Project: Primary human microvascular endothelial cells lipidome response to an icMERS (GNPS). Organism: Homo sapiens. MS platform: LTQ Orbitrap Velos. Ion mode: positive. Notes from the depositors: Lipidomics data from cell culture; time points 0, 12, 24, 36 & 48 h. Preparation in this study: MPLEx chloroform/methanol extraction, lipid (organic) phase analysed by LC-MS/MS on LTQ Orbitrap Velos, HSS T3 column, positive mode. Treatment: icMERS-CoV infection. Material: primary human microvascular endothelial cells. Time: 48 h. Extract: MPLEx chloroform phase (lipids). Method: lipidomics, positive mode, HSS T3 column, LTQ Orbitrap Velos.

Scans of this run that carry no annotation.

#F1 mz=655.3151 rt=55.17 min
peak & m/z & rel_int \\
1 & 638.2153 & 1000 \\
2 & 281.3019 & 552 \\
3 & 340.0143 & 197 \\
4 & 637.0443 & 117 \\
5 & 599.5555 & 48 \\
6 & 263.3249 & 36 \\
7 & 636.1353 & 36 \\
8 & 610.5173 & 30 \\

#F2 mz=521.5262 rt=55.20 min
peak & m/z & rel_int \\
1 & 503.5787 & 1000 \\
2 & 151.1315 & 548 \\
3 & 193.2074 & 479 \\
4 & 485.5284 & 441 \\
5 & 123.1175 & 362 \\
6 & 125.0671 & 285 \\
7 & 137.1552 & 259 \\
8 & 165.1396 & 247 \\
9 & 109.1031 & 247 \\
10 & 139.1212 & 234 \\

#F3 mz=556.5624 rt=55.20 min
peak & m/z & rel_int \\
1 & 556.5636 & 1000 \\
2 & 496.5068 & 262 \\
3 & 296.3300 & 260 \\
4 & 268.2988 & 253 \\
5 & 510.5223 & 250 \\
6 & 482.4905 & 244 \\
7 & 538.5540 & 233 \\
8 & 468.4756 & 226 \\
9 & 454.4595 & 213 \\
10 & 440.4441 & 188 \\

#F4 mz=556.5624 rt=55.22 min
peak & m/z & rel_int \\
1 & 538.5617 & 1000 \\
2 & 556.5704 & 449 \\
3 & 296.3213 & 204 \\
4 & 268.2823 & 197 \\
5 & 510.5649 & 183 \\
6 & 482.4877 & 159 \\
7 & 468.5020 & 155 \\
8 & 496.5356 & 151 \\
9 & 454.4847 & 146 \\
10 & 440.4858 & 117 \\

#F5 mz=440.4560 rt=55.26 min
peak & m/z & rel_int \\
1 & 422.4940 & 1000 \\
2 & 384.2104 & 263 \\
3 & 366.4365 & 79 \\
4 & 383.1582 & 43 \\
5 & 423.4706 & 39 \\
6 & 385.1322 & 32 \\

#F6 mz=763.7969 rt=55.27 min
peak & m/z & rel_int \\
1 & 382.4025 & 1000 \\
2 & 184.0725 & 470 \\
3 & 185.0760 & 101 \\
4 & 186.0773 & 51 \\

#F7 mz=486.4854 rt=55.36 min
peak & m/z & rel_int \\
1 & 115.1010 & 1000 \\
2 & 468.4443 & 312 \\
3 & 430.4174 & 140 \\
4 & 469.3504 & 121 \\
5 & 191.2095 & 110 \\
6 & 125.1217 & 99 \\
7 & 169.1706 & 83 \\
8 & 109.1061 & 74 \\
9 & 414.4882 & 72 \\
10 & 133.0006 & 71 \\

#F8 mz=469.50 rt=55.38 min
peak & m/z & rel_int \\
1 & 452.4231 & 1000 \\
2 & 451.4287 & 605 \\
3 & 413.5038 & 76 \\
4 & 329.3189 & 66 \\
5 & 217.2636 & 63 \\
6 & 423.4393 & 40 \\
7 & 259.2431 & 37 \\
8 & 409.3520 & 31 \\

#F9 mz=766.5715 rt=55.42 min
peak & m/z & rel_int \\
1 & 184.0876 & 1000 \\
2 & 625.6226 & 266 \\
3 & 526.3682 & 105 \\

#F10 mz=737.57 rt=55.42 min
peak & m/z & rel_int \\
1 & 184.0726 & 1000 \\
2 & 185.0761 & 353 \\
3 & 186.0769 & 263 \\
4 & 187.0805 & 39 \\

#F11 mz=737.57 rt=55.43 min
peak & m/z & rel_int \\
1 & 184.1010 & 1000 \\
2 & 185.0118 & 363 \\
3 & 186.0478 & 281 \\
4 & 187.0547 & 40 \\

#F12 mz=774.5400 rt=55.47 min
peak & m/z & rel_int \\
1 & 390.2934 & 1000 \\
2 & 385.3130 & 302 \\
3 & 756.6285 & 165 \\
4 & 184.0681 & 131 \\
5 & 633.5811 & 40 \\
6 & 185.0442 & 31 \\

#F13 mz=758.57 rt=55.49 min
peak & m/z & rel_int \\
1 & 184.0520 & 1000 \\
2 & 698.5956 & 792 \\
3 & 699.5710 & 754 \\
4 & 697.6799 & 104 \\
5 & 574.5582 & 99 \\
6 & 575.5685 & 86 \\
7 & 740.7695 & 54 \\

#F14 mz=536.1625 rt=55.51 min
peak & m/z & rel_int \\
1 & 281.0500 & 1000 \\
2 & 299.0606 & 615 \\
3 & 415.0352 & 494 \\
4 & 149.0443 & 436 \\
5 & 147.0651 & 156 \\
6 & 341.0163 & 154 \\
7 & 344.9752 & 145 \\
8 & 221.0835 & 140 \\
9 & 326.9646 & 126 \\
10 & 223.0628 & 101 \\

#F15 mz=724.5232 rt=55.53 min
peak & m/z & rel_int \\
1 & 364.2574 & 1000 \\
2 & 361.3312 & 280 \\
3 & 706.5839 & 153 \\
4 & 668.4070 & 118 \\

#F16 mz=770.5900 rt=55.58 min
peak & m/z & rel_int \\
1 & 184.0383 & 1000 \\
2 & 185.0622 & 246 \\
3 & 727.5529 & 219 \\
4 & 186.0680 & 103 \\
5 & 629.6153 & 93 \\

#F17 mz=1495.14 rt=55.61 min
peak & m/z & rel_int \\
1 & 760.6356 & 1000 \\
2 & 734.6305 & 992 \\
3 & 761.6130 & 979 \\
4 & 735.6160 & 810 \\
5 & 774.6820 & 164 \\
6 & 748.6409 & 142 \\
7 & 775.6367 & 129 \\
8 & 749.6029 & 128 \\
9 & 1436.1838 & 84 \\
10 & 918.7360 & 59 \\

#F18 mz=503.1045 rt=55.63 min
peak & m/z & rel_int \\
1 & 149.0441 & 1000 \\
2 & 281.0498 & 985 \\
3 & 299.0603 & 574 \\
4 & 415.0348 & 479 \\
5 & 344.9749 & 397 \\
6 & 147.0649 & 384 \\
7 & 326.9642 & 341 \\
8 & 221.0832 & 289 \\
9 & 341.0158 & 264 \\
10 & 359.0270 & 140 \\

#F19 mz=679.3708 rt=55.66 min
peak & m/z & rel_int \\
1 & 662.2315 & 1000 \\
2 & 323.3325 & 860 \\
3 & 322.0435 & 366 \\
4 & 623.3884 & 285 \\
5 & 660.4667 & 45 \\

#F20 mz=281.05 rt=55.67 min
peak & m/z & rel_int \\
1 & 207.1620 & 1000 \\
2 & 206.1236 & 517 \\
3 & 263.2806 & 456 \\
4 & 205.2175 & 208 \\
5 & 245.1390 & 180 \\
6 & 149.0842 & 159 \\
7 & 266.9590 & 123 \\
8 & 137.1346 & 97 \\
9 & 97.0801 & 67 \\
10 & 239.2562 & 49 \\

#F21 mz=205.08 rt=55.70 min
peak & m/z & rel_int \\
1 & 149.1330 & 1000 \\
2 & 194.9922 & 812 \\
3 & 118.0605 & 723 \\
4 & 194.9759 & 717 \\
5 & 121.0999 & 704 \\

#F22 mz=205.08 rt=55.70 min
peak & m/z & rel_int \\
1 & 149.0096 & 1000 \\
2 & 194.9824 & 116 \\
3 & 163.1776 & 86 \\
4 & 187.2019 & 45 \\
5 & 135.0999 & 43 \\
6 & 193.0111 & 42 \\
7 & 95.1280 & 40 \\
8 & 164.0458 & 39 \\
9 & 196.9618 & 36 \\

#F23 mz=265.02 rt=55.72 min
peak & m/z & rel_int \\
1 & 265.0184 & 1000 \\
2 & 248.9867 & 6 \\

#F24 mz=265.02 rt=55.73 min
peak & m/z & rel_int \\
1 & 247.2396 & 1000 \\
2 & 206.1771 & 240 \\
3 & 149.1515 & 174 \\
4 & 219.1986 & 146 \\
5 & 223.0406 & 128 \\
6 & 191.1979 & 111 \\
7 & 127.1044 & 102 \\
8 & 177.2032 & 97 \\
9 & 205.2210 & 84 \\
10 & 139.0589 & 83 \\

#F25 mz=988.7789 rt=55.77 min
peak & m/z & rel_int \\
1 & 382.4024 & 1000 \\
2 & 255.2304 & 321 \\
3 & 495.2633 & 308 \\
4 & 227.1992 & 302 \\
5 & 283.2619 & 198 \\
6 & 439.2028 & 106 \\
7 & 284.2670 & 100 \\
8 & 256.2367 & 97 \\
9 & 787.4969 & 73 \\
10 & 141.1768 & 65 \\

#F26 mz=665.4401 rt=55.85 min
peak & m/z & rel_int \\
1 & 609.4455 & 1000 \\
2 & 647.6024 & 288 \\
3 & 648.5674 & 210 \\
4 & 608.1424 & 120 \\
5 & 553.3651 & 112 \\
6 & 336.0732 & 81 \\
7 & 630.7428 & 50 \\
8 & 646.7485 & 41 \\
9 & 581.4664 & 32 \\

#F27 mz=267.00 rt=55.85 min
peak & m/z & rel_int \\
1 & 99.0273 & 1000 \\
2 & 232.8025 & 963 \\
3 & 100.1176 & 916 \\
4 & 109.0652 & 908 \\
5 & 253.2841 & 877 \\
6 & 236.0267 & 872 \\

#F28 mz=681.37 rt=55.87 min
peak & m/z & rel_int \\
1 & 664.4069 & 1000 \\
2 & 323.3182 & 904 \\
3 & 324.1671 & 643 \\
4 & 663.7780 & 641 \\
5 & 625.4490 & 481 \\
6 & 325.3006 & 479 \\
7 & 662.7296 & 203 \\
8 & 322.0566 & 125 \\
9 & 307.3749 & 103 \\
10 & 569.4165 & 79 \\

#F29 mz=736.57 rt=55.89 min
peak & m/z & rel_int \\
1 & 184.0725 & 1000 \\
2 & 185.0760 & 254 \\
3 & 186.0768 & 114 \\
4 & 124.9992 & 32 \\

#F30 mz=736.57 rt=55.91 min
peak & m/z & rel_int \\
1 & 184.0634 & 1000 \\
2 & 185.0598 & 262 \\
3 & 186.0474 & 115 \\

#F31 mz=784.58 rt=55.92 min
peak & m/z & rel_int \\
1 & 724.5742 & 1000 \\
2 & 184.0578 & 712 \\
3 & 725.5197 & 392 \\
4 & 600.5419 & 139 \\
5 & 723.6026 & 93 \\
6 & 601.5288 & 55 \\

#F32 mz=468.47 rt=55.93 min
peak & m/z & rel_int \\
1 & 451.4514 & 1000 \\
2 & 450.6705 & 229 \\
3 & 433.4719 & 68 \\
4 & 422.4575 & 51 \\
5 & 449.8580 & 40 \\

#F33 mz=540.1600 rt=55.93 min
peak & m/z & rel_int \\
1 & 283.0468 & 1000 \\
2 & 419.0305 & 707 \\
3 & 301.0573 & 671 \\
4 & 149.0441 & 547 \\
5 & 151.0408 & 397 \\
6 & 284.0472 & 364 \\
7 & 285.0443 & 353 \\
8 & 282.0499 & 348 \\
9 & 281.0497 & 298 \\
10 & 303.0552 & 291 \\

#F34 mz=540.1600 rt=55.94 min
peak & m/z & rel_int \\
1 & 523.1025 & 1000 \\
2 & 507.1266 & 310 \\
3 & 283.0620 & 77 \\
4 & 521.6779 & 35 \\
5 & 285.1704 & 31 \\
6 & 284.0511 & 30 \\

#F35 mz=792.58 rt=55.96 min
peak & m/z & rel_int \\
1 & 651.5755 & 1000 \\
2 & 184.0576 & 748 \\
3 & 607.5955 & 509 \\
4 & 606.6594 & 121 \\
5 & 734.5967 & 115 \\
6 & 605.6402 & 76 \\
7 & 732.5547 & 75 \\
8 & 526.3634 & 67 \\
9 & 612.6468 & 40 \\
10 & 733.5972 & 37 \\

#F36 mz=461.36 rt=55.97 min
peak & m/z & rel_int \\
1 & 289.1148 & 1000 \\
2 & 303.1030 & 950 \\
3 & 141.0878 & 894 \\
4 & 155.1503 & 702 \\
5 & 443.4548 & 601 \\
6 & 99.1093 & 538 \\
7 & 85.0971 & 458 \\
8 & 307.1942 & 388 \\
9 & 321.1567 & 353 \\
10 & 149.0772 & 155 \\

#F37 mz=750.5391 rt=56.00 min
peak & m/z & rel_int \\
1 & 390.2777 & 1000 \\
2 & 364.2755 & 644 \\
3 & 387.3276 & 303 \\
4 & 732.5828 & 252 \\
5 & 361.3095 & 224 \\
6 & 609.5549 & 161 \\
7 & 364.9404 & 35 \\

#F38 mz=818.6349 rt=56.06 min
peak & m/z & rel_int \\
1 & 184.0260 & 1000 \\
2 & 760.6348 & 603 \\
3 & 633.6157 & 472 \\
4 & 677.5344 & 297 \\
5 & 759.5916 & 282 \\
6 & 552.3394 & 107 \\
7 & 800.8469 & 82 \\
8 & 758.5870 & 48 \\
9 & 632.6371 & 35 \\

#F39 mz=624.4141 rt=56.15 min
peak & m/z & rel_int \\
1 & 607.5070 & 1000 \\
2 & 606.6988 & 604 \\
3 & 568.3335 & 551 \\
4 & 567.1668 & 190 \\
5 & 343.3513 & 180 \\
6 & 589.5804 & 161 \\
7 & 605.9724 & 110 \\
8 & 569.5749 & 98 \\
9 & 496.0070 & 80 \\
10 & 282.3361 & 70 \\

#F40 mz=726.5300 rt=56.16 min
peak & m/z & rel_int \\
1 & 365.2832 & 1000 \\
2 & 364.3214 & 871 \\
3 & 366.2556 & 488 \\
4 & 708.6061 & 346 \\
5 & 585.5673 & 315 \\
6 & 362.3254 & 297 \\
7 & 363.3461 & 193 \\
8 & 361.3152 & 183 \\
9 & 707.7004 & 113 \\

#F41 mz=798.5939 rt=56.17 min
peak & m/z & rel_int \\
1 & 739.4995 & 1000 \\
2 & 184.0162 & 908 \\
3 & 311.2661 & 149 \\
4 & 185.0457 & 33 \\
5 & 615.4862 & 33 \\

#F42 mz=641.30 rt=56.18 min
peak & m/z & rel_int \\
1 & 283.2619 & 1000 \\
2 & 284.2653 & 233 \\
3 & 255.2308 & 133 \\
4 & 311.2928 & 122 \\
5 & 529.3406 & 37 \\
6 & 312.2972 & 30 \\

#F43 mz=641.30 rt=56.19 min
peak & m/z & rel_int \\
1 & 283.2650 & 1000 \\
2 & 624.0451 & 399 \\
3 & 284.2441 & 249 \\
4 & 585.3801 & 214 \\
5 & 311.3074 & 147 \\
6 & 267.2312 & 147 \\
7 & 255.2308 & 117 \\
8 & 622.6913 & 64 \\
9 & 339.9658 & 46 \\
10 & 312.2952 & 40 \\

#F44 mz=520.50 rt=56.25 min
peak & m/z & rel_int \\
1 & 264.2673 & 1000 \\
2 & 282.2780 & 190 \\
3 & 252.2677 & 112 \\
4 & 520.5004 & 62 \\
5 & 502.4969 & 32 \\

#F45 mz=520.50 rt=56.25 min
peak & m/z & rel_int \\
1 & 264.3116 & 1000 \\
2 & 502.5444 & 900 \\
3 & 490.5607 & 151 \\
4 & 282.2886 & 89 \\
5 & 256.3002 & 41 \\
6 & 264.9462 & 35 \\
7 & 503.2187 & 31 \\

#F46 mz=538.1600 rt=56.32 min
peak & m/z & rel_int \\
1 & 283.0468 & 1000 \\
2 & 417.0329 & 906 \\
3 & 281.0498 & 880 \\
4 & 149.0441 & 757 \\
5 & 301.0576 & 688 \\
6 & 299.0602 & 606 \\
7 & 282.0503 & 470 \\
8 & 147.0648 & 259 \\
9 & 300.0606 & 254 \\
10 & 151.0408 & 224 \\

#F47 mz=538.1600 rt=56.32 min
peak & m/z & rel_int \\
1 & 521.1169 & 1000 \\
2 & 505.2175 & 325 \\
3 & 283.0469 & 95 \\
4 & 281.0586 & 76 \\

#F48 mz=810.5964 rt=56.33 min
peak & m/z & rel_int \\
1 & 184.0334 & 1000 \\
2 & 750.5775 & 407 \\
3 & 751.5600 & 163 \\
4 & 749.6624 & 56 \\
5 & 626.5902 & 56 \\

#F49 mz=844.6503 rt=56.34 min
peak & m/z & rel_int \\
1 & 659.7001 & 1000 \\
2 & 786.7285 & 646 \\
3 & 785.7798 & 145 \\
4 & 826.9494 & 135 \\
5 & 184.0789 & 113 \\
6 & 703.7337 & 89 \\
7 & 784.7752 & 71 \\
8 & 605.7363 & 52 \\
9 & 827.8460 & 46 \\
10 & 658.7590 & 44 \\

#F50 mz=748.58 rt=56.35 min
peak & m/z & rel_int \\
1 & 184.0897 & 1000 \\
2 & 391.3794 & 137 \\
3 & 364.2899 & 117 \\
4 & 730.6155 & 47 \\
5 & 385.2848 & 45 \\

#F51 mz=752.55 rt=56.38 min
peak & m/z & rel_int \\
1 & 368.3503 & 1000 \\
2 & 369.3536 & 751 \\
3 & 102.0907 & 635 \\
4 & 302.1949 & 257 \\
5 & 184.1687 & 212 \\
6 & 652.5311 & 171 \\
7 & 123.1161 & 129 \\
8 & 303.1985 & 94 \\
9 & 103.0939 & 72 \\
10 & 394.3657 & 58 \\

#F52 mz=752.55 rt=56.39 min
peak & m/z & rel_int \\
1 & 611.6152 & 1000 \\
2 & 368.3937 & 869 \\
3 & 391.3044 & 799 \\
4 & 390.3124 & 543 \\
5 & 392.3028 & 527 \\
6 & 365.3071 & 499 \\
7 & 734.6569 & 462 \\
8 & 364.2720 & 370 \\
9 & 369.3712 & 313 \\
10 & 388.3220 & 242 \\

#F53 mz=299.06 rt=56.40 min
peak & m/z & rel_int \\
1 & 269.7053 & 1000 \\
2 & 241.0020 & 783 \\
3 & 135.0079 & 739 \\
4 & 195.9584 & 737 \\
5 & 219.9383 & 697 \\
6 & 170.1953 & 671 \\

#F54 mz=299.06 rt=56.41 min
peak & m/z & rel_int \\
1 & 281.2866 & 1000 \\
2 & 243.2379 & 411 \\
3 & 282.3501 & 361 \\
4 & 262.9739 & 247 \\
5 & 195.2495 & 247 \\
6 & 225.1335 & 209 \\
7 & 193.2268 & 202 \\
8 & 187.2124 & 201 \\
9 & 215.1335 & 176 \\
10 & 201.1842 & 158 \\

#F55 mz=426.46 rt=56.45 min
peak & m/z & rel_int \\
1 & 356.4092 & 1000 \\
2 & 408.4977 & 641 \\
3 & 338.3867 & 294 \\
4 & 370.4049 & 193 \\
5 & 296.3483 & 177 \\
6 & 409.4740 & 147 \\

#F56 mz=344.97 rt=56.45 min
peak & m/z & rel_int \\
1 & 277.8101 & 1000 \\
2 & 136.9161 & 945 \\
3 & 254.7968 & 920 \\
4 & 98.0681 & 879 \\
5 & 97.9712 & 847 \\
6 & 107.8750 & 821 \\

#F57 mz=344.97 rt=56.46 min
peak & m/z & rel_int \\
1 & 327.2626 & 1000 \\
2 & 289.2762 & 293 \\
3 & 283.8339 & 187 \\
4 & 233.2786 & 158 \\
5 & 219.1647 & 100 \\
6 & 154.1315 & 97 \\
7 & 203.1740 & 94 \\
8 & 299.2758 & 89 \\
9 & 121.0928 & 87 \\
10 & 330.3615 & 82 \\

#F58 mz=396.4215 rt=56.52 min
peak & m/z & rel_int \\
1 & 378.3053 & 1000 \\
2 & 341.1450 & 654 \\
3 & 85.0788 & 218 \\

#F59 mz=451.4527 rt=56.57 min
peak & m/z & rel_int \\
1 & 433.4627 & 1000 \\
2 & 393.4055 & 96 \\
3 & 367.3867 & 94 \\
4 & 283.2817 & 90 \\
5 & 434.4235 & 87 \\
6 & 406.4921 & 81 \\
7 & 353.3399 & 74 \\
8 & 297.3112 & 70 \\
9 & 269.1830 & 69 \\
10 & 419.4472 & 65 \\

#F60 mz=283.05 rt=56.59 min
peak & m/z & rel_int \\
1 & 283.0472 & 1000 \\
2 & 266.0179 & 13 \\
3 & 267.0149 & 12 \\

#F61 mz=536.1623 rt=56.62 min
peak & m/z & rel_int \\
1 & 281.0500 & 1000 \\
2 & 299.0605 & 611 \\
3 & 415.0351 & 475 \\
4 & 149.0442 & 435 \\
5 & 147.0650 & 155 \\
6 & 341.0164 & 152 \\
7 & 326.9646 & 139 \\
8 & 344.9752 & 137 \\
9 & 221.0834 & 123 \\
10 & 223.0629 & 96 \\

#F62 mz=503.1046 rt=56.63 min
peak & m/z & rel_int \\
1 & 264.2672 & 1000 \\
2 & 281.0497 & 788 \\
3 & 149.0440 & 782 \\
4 & 299.0602 & 500 \\
5 & 415.0347 & 460 \\
6 & 376.3188 & 440 \\
7 & 147.0649 & 335 \\
8 & 326.9643 & 301 \\
9 & 236.1995 & 293 \\
10 & 344.9748 & 285 \\

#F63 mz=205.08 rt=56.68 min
peak & m/z & rel_int \\
1 & 121.1019 & 1000 \\

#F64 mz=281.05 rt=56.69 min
peak & m/z & rel_int \\
1 & 281.0498 & 1000 \\
2 & 265.0192 & 11 \\

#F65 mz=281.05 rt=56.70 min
peak & m/z & rel_int \\
1 & 207.0494 & 1000 \\
2 & 263.1408 & 576 \\
3 & 206.0692 & 475 \\
4 & 205.0260 & 235 \\
5 & 245.2816 & 167 \\
6 & 149.0594 & 152 \\
7 & 235.2870 & 147 \\
8 & 267.0306 & 124 \\
9 & 123.0221 & 120 \\
10 & 151.1331 & 108 \\

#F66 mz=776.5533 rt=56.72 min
peak & m/z & rel_int \\
1 & 390.2868 & 1000 \\
2 & 387.3358 & 370 \\
3 & 758.6240 & 161 \\
4 & 635.6194 & 62 \\
5 & 184.0938 & 43 \\
6 & 591.5942 & 35 \\

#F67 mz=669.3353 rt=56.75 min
peak & m/z & rel_int \\
1 & 652.2281 & 1000 \\
2 & 295.2655 & 804 \\
3 & 339.9617 & 292 \\
4 & 277.2690 & 94 \\
5 & 651.0673 & 70 \\

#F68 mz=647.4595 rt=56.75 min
peak & m/z & rel_int \\
1 & 535.3315 & 1000 \\
2 & 591.3936 & 746 \\
3 & 647.4573 & 167 \\
4 & 479.2691 & 46 \\

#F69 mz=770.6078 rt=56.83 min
peak & m/z & rel_int \\
1 & 183.9893 & 1000 \\
2 & 629.5695 & 171 \\
3 & 711.4531 & 106 \\
4 & 184.9247 & 31 \\

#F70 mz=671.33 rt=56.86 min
peak & m/z & rel_int \\
1 & 654.2723 & 1000 \\
2 & 295.2815 & 400 \\
3 & 296.3157 & 201 \\
4 & 297.3417 & 168 \\
5 & 342.0275 & 99 \\
6 & 652.8987 & 67 \\
7 & 340.1545 & 64 \\
8 & 340.9604 & 56 \\
9 & 277.3266 & 45 \\

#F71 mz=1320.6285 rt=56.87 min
peak & m/z & rel_int \\
1 & 810.6013 & 1000 \\
2 & 1117.8192 & 478 \\
3 & 811.7499 & 299 \\
4 & 631.6566 & 257 \\
5 & 1303.0389 & 242 \\
6 & 630.9875 & 236 \\
7 & 1116.9147 & 221 \\
8 & 611.7017 & 203 \\
9 & 780.9426 & 172 \\
10 & 1296.5476 & 153 \\

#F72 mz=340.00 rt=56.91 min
peak & m/z & rel_int \\
1 & 340.0030 & 1000 \\
2 & 276.0413 & 485 \\
3 & 130.9908 & 442 \\
4 & 196.9821 & 97 \\
5 & 218.9838 & 61 \\
6 & 121.0186 & 44 \\
7 & 105.0236 & 35 \\
8 & 230.0194 & 33 \\
9 & 91.0079 & 30 \\
10 & 104.0158 & 28 \\

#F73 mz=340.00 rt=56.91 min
peak & m/z & rel_int \\
1 & 276.0399 & 1000 \\
2 & 219.0338 & 239 \\
3 & 263.0945 & 220 \\
4 & 322.3587 & 155 \\
5 & 104.0259 & 141 \\
6 & 321.3768 & 93 \\
7 & 130.8479 & 74 \\
8 & 283.2284 & 72 \\
9 & 305.1034 & 53 \\
10 & 197.1138 & 39 \\

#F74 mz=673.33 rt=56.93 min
peak & m/z & rel_int \\
1 & 655.8389 & 1000 \\
2 & 656.4563 & 785 \\
3 & 297.3072 & 348 \\
4 & 654.7546 & 156 \\
5 & 342.0770 & 123 \\
6 & 617.4013 & 92 \\
7 & 344.0730 & 51 \\
8 & 637.8110 & 51 \\
9 & 343.1444 & 50 \\
10 & 585.7274 & 48 \\

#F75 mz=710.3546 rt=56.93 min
peak & m/z & rel_int \\
1 & 264.2674 & 1000 \\
2 & 282.2775 & 200 \\
3 & 252.2667 & 138 \\
4 & 266.2802 & 97 \\
5 & 95.0851 & 84 \\
6 & 611.5607 & 74 \\
7 & 372.3536 & 69 \\
8 & 324.9051 & 69 \\
9 & 299.7535 & 64 \\
10 & 193.7917 & 62 \\

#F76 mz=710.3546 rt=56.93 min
peak & m/z & rel_int \\
1 & 692.6821 & 1000 \\
2 & 530.5875 & 670 \\
3 & 691.6666 & 400 \\
4 & 591.6127 & 345 \\
5 & 264.2327 & 343 \\
6 & 653.6502 & 256 \\
7 & 548.5790 & 213 \\
8 & 693.6492 & 191 \\
9 & 654.4841 & 183 \\
10 & 667.2946 & 172 \\

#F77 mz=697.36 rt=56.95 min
peak & m/z & rel_int \\
1 & 679.6763 & 1000 \\
2 & 283.2999 & 654 \\
3 & 680.5577 & 629 \\
4 & 599.6224 & 380 \\
5 & 641.5642 & 368 \\
6 & 323.2256 & 340 \\
7 & 678.7293 & 312 \\
8 & 284.2924 & 219 \\
9 & 340.0598 & 134 \\
10 & 640.6965 & 119 \\

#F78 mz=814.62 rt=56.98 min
peak & m/z & rel_int \\
1 & 184.0726 & 1000 \\
2 & 185.0760 & 218 \\
3 & 186.0768 & 102 \\
4 & 124.9992 & 38 \\

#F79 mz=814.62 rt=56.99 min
peak & m/z & rel_int \\
1 & 183.9986 & 1000 \\
2 & 185.0315 & 233 \\
3 & 771.5682 & 106 \\
4 & 673.5463 & 89 \\
5 & 186.0400 & 86 \\

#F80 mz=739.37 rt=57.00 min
peak & m/z & rel_int \\
1 & 378.2800 & 1000 \\
2 & 379.2968 & 758 \\
3 & 721.8351 & 724 \\
4 & 722.4635 & 705 \\
5 & 362.2885 & 252 \\
6 & 361.3387 & 238 \\
7 & 365.3611 & 176 \\
8 & 720.7736 & 100 \\
9 & 350.2377 & 40 \\
10 & 390.3006 & 40 \\

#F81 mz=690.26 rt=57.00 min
peak & m/z & rel_int \\
1 & 184.0724 & 1000 \\
2 & 634.4064 & 422 \\
3 & 578.3445 & 344 \\
4 & 633.4025 & 260 \\
5 & 577.3412 & 230 \\
6 & 268.2996 & 119 \\
7 & 444.2382 & 115 \\
8 & 231.1733 & 94 \\
9 & 283.2623 & 66 \\
10 & 109.1002 & 61 \\

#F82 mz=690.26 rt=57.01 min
peak & m/z & rel_int \\
1 & 633.3577 & 1000 \\
2 & 634.4222 & 958 \\
3 & 672.6430 & 683 \\
4 & 671.6872 & 578 \\
5 & 184.0415 & 178 \\
6 & 549.6055 & 154 \\
7 & 567.3905 & 147 \\
8 & 568.4747 & 137 \\
9 & 629.5795 & 128 \\
10 & 673.5091 & 124 \\

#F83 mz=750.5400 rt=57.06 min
peak & m/z & rel_int \\
1 & 184.0724 & 1000 \\
2 & 185.0760 & 239 \\
3 & 387.2875 & 138 \\
4 & 186.0767 & 87 \\
5 & 361.2715 & 43 \\

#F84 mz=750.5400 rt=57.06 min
peak & m/z & rel_int \\
1 & 364.2437 & 1000 \\
2 & 390.2949 & 573 \\
3 & 387.2911 & 384 \\
4 & 184.0698 & 364 \\
5 & 732.6158 & 300 \\
6 & 392.2979 & 160 \\
7 & 361.2531 & 127 \\
8 & 185.0629 & 84 \\
9 & 609.5445 & 55 \\
10 & 186.1005 & 38 \\

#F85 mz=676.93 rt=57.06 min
peak & m/z & rel_int \\
1 & 308.2927 & 1000 \\
2 & 184.0712 & 408 \\
3 & 627.0200 & 234 \\
4 & 562.2745 & 214 \\
5 & 139.1719 & 212 \\
6 & 592.3498 & 211 \\
7 & 399.9218 & 211 \\
8 & 444.6704 & 210 \\
9 & 592.8019 & 208 \\
10 & 263.9167 & 204 \\

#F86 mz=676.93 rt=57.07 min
peak & m/z & rel_int \\
1 & 621.4630 & 1000 \\
2 & 658.6903 & 618 \\
3 & 659.6939 & 278 \\
4 & 369.4247 & 155 \\
5 & 616.6551 & 123 \\
6 & 620.5312 & 99 \\
7 & 565.4053 & 67 \\
8 & 641.6233 & 67 \\
9 & 619.7417 & 65 \\
10 & 618.7590 & 57 \\

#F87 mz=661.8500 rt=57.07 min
peak & m/z & rel_int \\
1 & 605.3720 & 1000 \\
2 & 549.3098 & 433 \\
3 & 493.2478 & 70 \\

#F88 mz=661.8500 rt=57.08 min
peak & m/z & rel_int \\
1 & 605.3948 & 1000 \\
2 & 606.3677 & 314 \\
3 & 549.2983 & 121 \\
4 & 643.5871 & 34 \\
5 & 550.3197 & 31 \\

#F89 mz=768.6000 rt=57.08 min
peak & m/z & rel_int \\
1 & 184.0724 & 1000 \\
2 & 341.3035 & 116 \\
3 & 627.5314 & 110 \\
4 & 124.9992 & 37 \\

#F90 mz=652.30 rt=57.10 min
peak & m/z & rel_int \\
1 & 634.6924 & 1000 \\
2 & 283.3137 & 384 \\
3 & 297.2858 & 298 \\
4 & 633.6948 & 245 \\
5 & 635.7122 & 242 \\
6 & 596.5199 & 161 \\
7 & 295.2603 & 142 \\
8 & 296.3222 & 142 \\
9 & 341.3345 & 126 \\
10 & 616.8115 & 89 \\

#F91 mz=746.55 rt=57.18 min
peak & m/z & rel_int \\
1 & 605.6354 & 1000 \\
2 & 184.0867 & 174 \\
3 & 604.7521 & 153 \\
4 & 603.6871 & 87 \\

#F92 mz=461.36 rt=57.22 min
peak & m/z & rel_int \\
1 & 289.1026 & 1000 \\
2 & 443.4774 & 991 \\
3 & 303.1231 & 930 \\
4 & 141.0954 & 769 \\
5 & 155.1119 & 601 \\
6 & 85.0966 & 417 \\
7 & 307.1587 & 414 \\
8 & 99.1175 & 401 \\
9 & 321.1694 & 368 \\
10 & 442.4792 & 274 \\

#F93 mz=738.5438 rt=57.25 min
peak & m/z & rel_int \\
1 & 378.2766 & 1000 \\
2 & 361.2514 & 260 \\
3 & 720.5529 & 180 \\

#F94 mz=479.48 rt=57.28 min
peak & m/z & rel_int \\
1 & 479.4798 & 1000 \\
2 & 109.1006 & 476 \\
3 & 149.1318 & 364 \\
4 & 123.1162 & 325 \\
5 & 423.2064 & 260 \\
6 & 111.1162 & 250 \\
7 & 97.1005 & 234 \\
8 & 151.1475 & 213 \\
9 & 125.0956 & 206 \\
10 & 461.4687 & 197 \\

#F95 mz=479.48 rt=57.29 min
peak & m/z & rel_int \\
1 & 461.5223 & 1000 \\
2 & 443.5066 & 355 \\
3 & 423.4151 & 224 \\
4 & 191.2037 & 157 \\
5 & 149.1710 & 124 \\
6 & 123.1280 & 96 \\
7 & 424.2410 & 74 \\
8 & 125.1117 & 70 \\
9 & 421.4702 & 67 \\
10 & 151.1777 & 66 \\

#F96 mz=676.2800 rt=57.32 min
peak & m/z & rel_int \\
1 & 658.6683 & 1000 \\
2 & 657.7075 & 426 \\
3 & 369.4571 & 259 \\
4 & 620.4199 & 145 \\
5 & 659.6900 & 113 \\
6 & 616.6519 & 107 \\
7 & 308.3057 & 99 \\
8 & 641.8580 & 91 \\
9 & 615.6166 & 84 \\
10 & 364.2977 & 73 \\

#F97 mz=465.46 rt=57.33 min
peak & m/z & rel_int \\
1 & 447.4732 & 1000 \\
2 & 448.4564 & 244 \\
3 & 429.4417 & 161 \\
4 & 409.4257 & 88 \\
5 & 339.3261 & 81 \\
6 & 311.3701 & 79 \\
7 & 381.4235 & 78 \\
8 & 297.2675 & 77 \\
9 & 367.4275 & 72 \\
10 & 353.3878 & 68 \\

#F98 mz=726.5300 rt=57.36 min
peak & m/z & rel_int \\
1 & 364.2719 & 1000 \\
2 & 708.5477 & 203 \\
3 & 585.5084 & 55 \\

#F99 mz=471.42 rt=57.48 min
peak & m/z & rel_int \\
1 & 201.1709 & 1000 \\
2 & 173.1324 & 210 \\
3 & 415.4596 & 146 \\
4 & 453.5106 & 124 \\
5 & 243.2097 & 104 \\
6 & 219.1162 & 85 \\
7 & 428.4114 & 82 \\
8 & 202.1576 & 78 \\
9 & 454.4880 & 69 \\
10 & 204.1745 & 54 \\

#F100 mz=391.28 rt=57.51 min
peak & m/z & rel_int \\
1 & 149.0122 & 1000 \\
2 & 279.1278 & 961 \\
3 & 113.1203 & 319 \\
4 & 167.0246 & 218 \\
5 & 261.0613 & 177 \\
6 & 373.4077 & 166 \\
7 & 71.0986 & 151 \\

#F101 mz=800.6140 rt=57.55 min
peak & m/z & rel_int \\
1 & 184.0457 & 1000 \\

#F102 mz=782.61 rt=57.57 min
peak & m/z & rel_int \\
1 & 184.0700 & 1000 \\
2 & 641.5858 & 916 \\
3 & 723.4963 & 891 \\
4 & 599.5287 & 148 \\
5 & 764.7144 & 75 \\
6 & 627.6208 & 71 \\
7 & 765.6894 & 53 \\
8 & 441.4876 & 47 \\

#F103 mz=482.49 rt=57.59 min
peak & m/z & rel_int \\
1 & 149.0591 & 1000 \\
2 & 482.4845 & 723 \\
3 & 464.4802 & 563 \\
4 & 104.1063 & 180 \\
5 & 426.3200 & 157 \\
6 & 109.1007 & 109 \\
7 & 424.4146 & 98 \\
8 & 452.4803 & 94 \\
9 & 369.3893 & 88 \\
10 & 340.3538 & 61 \\

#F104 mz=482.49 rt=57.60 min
peak & m/z & rel_int \\
1 & 465.4832 & 1000 \\
2 & 426.3313 & 99 \\
3 & 424.4979 & 69 \\
4 & 149.0120 & 62 \\
5 & 447.4339 & 61 \\
6 & 427.1893 & 32 \\

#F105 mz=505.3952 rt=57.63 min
peak & m/z & rel_int \\
1 & 487.5266 & 1000 \\
2 & 418.4924 & 255 \\
3 & 490.5288 & 176 \\
4 & 419.4858 & 170 \\
5 & 449.4282 & 94 \\
6 & 393.4352 & 84 \\
7 & 431.4647 & 71 \\
8 & 151.0843 & 67 \\
9 & 295.2963 & 56 \\
10 & 337.3746 & 56 \\

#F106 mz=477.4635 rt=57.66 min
peak & m/z & rel_int \\
1 & 460.4493 & 1000 \\
2 & 459.4626 & 352 \\
3 & 394.3629 & 151 \\
4 & 380.3769 & 140 \\
5 & 338.3342 & 132 \\
6 & 352.3334 & 114 \\
7 & 366.3458 & 112 \\
8 & 442.4819 & 104 \\
9 & 324.2979 & 96 \\
10 & 408.3958 & 96 \\

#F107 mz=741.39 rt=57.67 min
peak & m/z & rel_int \\
1 & 682.4837 & 1000 \\
2 & 146.9810 & 676 \\
3 & 681.4785 & 502 \\
4 & 536.5082 & 174 \\
5 & 340.0032 & 171 \\
6 & 279.2663 & 148 \\
7 & 535.5054 & 114 \\
8 & 600.4980 & 97 \\
9 & 363.1698 & 90 \\
10 & 164.0071 & 90 \\

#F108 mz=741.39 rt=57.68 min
peak & m/z & rel_int \\
1 & 706.3328 & 1000 \\
2 & 724.2279 & 583 \\
3 & 681.5677 & 328 \\
4 & 682.5736 & 326 \\
5 & 600.6040 & 69 \\
6 & 722.7490 & 48 \\
7 & 379.2860 & 43 \\
8 & 380.3361 & 31 \\
9 & 475.2654 & 31 \\

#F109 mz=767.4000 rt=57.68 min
peak & m/z & rel_int \\
1 & 184.0724 & 1000 \\
2 & 146.9810 & 326 \\
3 & 164.0076 & 217 \\
4 & 120.9654 & 162 \\
5 & 626.5175 & 144 \\
6 & 604.5361 & 141 \\
7 & 603.5303 & 106 \\
8 & 625.5126 & 100 \\
9 & 707.4919 & 89 \\
10 & 279.2664 & 79 \\

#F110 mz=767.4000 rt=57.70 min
peak & m/z & rel_int \\
1 & 750.3185 & 1000 \\
2 & 707.5396 & 413 \\
3 & 708.5675 & 239 \\
4 & 626.5923 & 177 \\
5 & 723.5299 & 160 \\
6 & 724.5505 & 110 \\
7 & 625.5839 & 98 \\
8 & 184.0368 & 87 \\
9 & 748.9189 & 67 \\
10 & 393.3826 & 53 \\

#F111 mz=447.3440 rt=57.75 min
peak & m/z & rel_int \\
1 & 289.1139 & 1000 \\
2 & 141.1422 & 843 \\
3 & 307.2000 & 314 \\
4 & 149.0490 & 61 \\

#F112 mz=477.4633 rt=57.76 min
peak & m/z & rel_int \\
1 & 109.1005 & 1000 \\
2 & 137.1319 & 945 \\
3 & 123.1163 & 940 \\
4 & 95.0848 & 806 \\
5 & 97.1005 & 417 \\
6 & 151.1474 & 406 \\
7 & 183.1372 & 342 \\
8 & 111.1162 & 319 \\
9 & 113.0591 & 280 \\
10 & 165.1630 & 252 \\

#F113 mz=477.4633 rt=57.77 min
peak & m/z & rel_int \\
1 & 459.5196 & 1000 \\
2 & 393.4132 & 210 \\
3 & 337.3545 & 188 \\
4 & 351.3835 & 181 \\
5 & 379.3668 & 168 \\
6 & 323.3385 & 162 \\
7 & 309.2941 & 149 \\
8 & 365.3615 & 148 \\
9 & 407.4297 & 131 \\
10 & 281.2767 & 128 \\

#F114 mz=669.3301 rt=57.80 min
peak & m/z & rel_int \\
1 & 652.2675 & 1000 \\
2 & 295.2544 & 686 \\
3 & 340.0686 & 239 \\
4 & 650.7957 & 89 \\

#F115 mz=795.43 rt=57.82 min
peak & m/z & rel_int \\
1 & 654.6661 & 1000 \\
2 & 778.4011 & 599 \\
3 & 184.0868 & 330 \\
4 & 653.6755 & 222 \\

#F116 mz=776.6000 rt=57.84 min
peak & m/z & rel_int \\
1 & 184.0539 & 1000 \\
2 & 390.2346 & 411 \\
3 & 185.0209 & 244 \\
4 & 387.2689 & 137 \\
5 & 758.5941 & 106 \\
6 & 186.0199 & 83 \\
7 & 392.2754 & 75 \\
8 & 652.5591 & 57 \\
9 & 733.4954 & 43 \\
10 & 732.5493 & 42 \\

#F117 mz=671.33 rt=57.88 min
peak & m/z & rel_int \\
1 & 654.1661 & 1000 \\
2 & 653.0560 & 146 \\
3 & 655.0593 & 116 \\
4 & 638.2340 & 112 \\
5 & 296.3289 & 73 \\
6 & 340.0404 & 63 \\
7 & 342.0828 & 62 \\
8 & 639.3675 & 45 \\
9 & 615.6304 & 45 \\
10 & 614.8818 & 41 \\

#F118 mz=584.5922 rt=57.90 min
peak & m/z & rel_int \\
1 & 566.6381 & 1000 \\
2 & 296.3604 & 346 \\
3 & 496.5635 & 256 \\
4 & 482.5109 & 246 \\
5 & 468.5242 & 235 \\
6 & 510.5808 & 186 \\
7 & 528.4073 & 142 \\
8 & 454.5368 & 133 \\
9 & 524.6013 & 97 \\
10 & 299.3228 & 93 \\
